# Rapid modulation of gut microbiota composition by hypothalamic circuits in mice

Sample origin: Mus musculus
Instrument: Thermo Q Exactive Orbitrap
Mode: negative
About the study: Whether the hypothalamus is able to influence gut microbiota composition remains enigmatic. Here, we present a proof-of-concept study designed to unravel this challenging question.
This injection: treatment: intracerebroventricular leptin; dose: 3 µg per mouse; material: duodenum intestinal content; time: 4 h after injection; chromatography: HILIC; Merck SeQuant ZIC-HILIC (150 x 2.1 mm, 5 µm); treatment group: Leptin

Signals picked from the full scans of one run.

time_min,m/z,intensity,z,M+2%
23.09,140.037,4.2e4,-,-
23.09,162.895,3.4e4,-,-
23.14,195.812,2.3e5,-,-
23.14,197.809,1.9e5,-,-
23.14,180.974,1.8e5,-,-
23.14,192.067,6.9e4,-,-
23.14,144.925,5.7e4,-,-
23.14,241.916,3.3e4,-,-
23.14,187.098,3.3e4,-,-
23.14,226.120,3.2e4,-,-
23.19,174.003,3.3e5,-,-
23.19,175.026,5.0e4,-,-
23.19,164.958,5.0e4,-,-
23.19,116.908,4.4e4,-,-
23.19,210.932,3.9e4,-,-
23.19,179.904,3.7e4,-,-
23.25,182.998,9.9e4,-,-
23.25,265.950,6.7e4,-,-
23.25,191.862,4.0e4,-,-
23.25,155.875,3.9e4,-,-
23.25,269.088,3.3e4,-,-
23.30,90.911,4.1e4,-,-
23.30,187.874,3.0e4,-,-
23.35,88.005,3.9e4,-,-
23.35,173.966,3.8e4,-,-
23.35,130.993,3.4e4,-,-
23.35,73.030,2.8e4,-,-
23.41,170.945,5.0e4,-,-
23.41,119.036,4.9e4,-,-
23.41,96.010,4.7e4,-,-
23.41,238.932,4.3e4,-,-
23.41,221.903,3.6e4,-,-
23.46,400.279,3.9e4,-,-
23.46,98.026,3.6e4,-,-
23.52,91.027,4.3e5,-,-
23.52,177.907,4.2e4,-,-
23.52,114.991,4.0e4,-,-
23.62,90.982,4.1e5,-,-
23.62,403.307,7.7e4,-,-
23.62,325.239,3.1e4,-,-
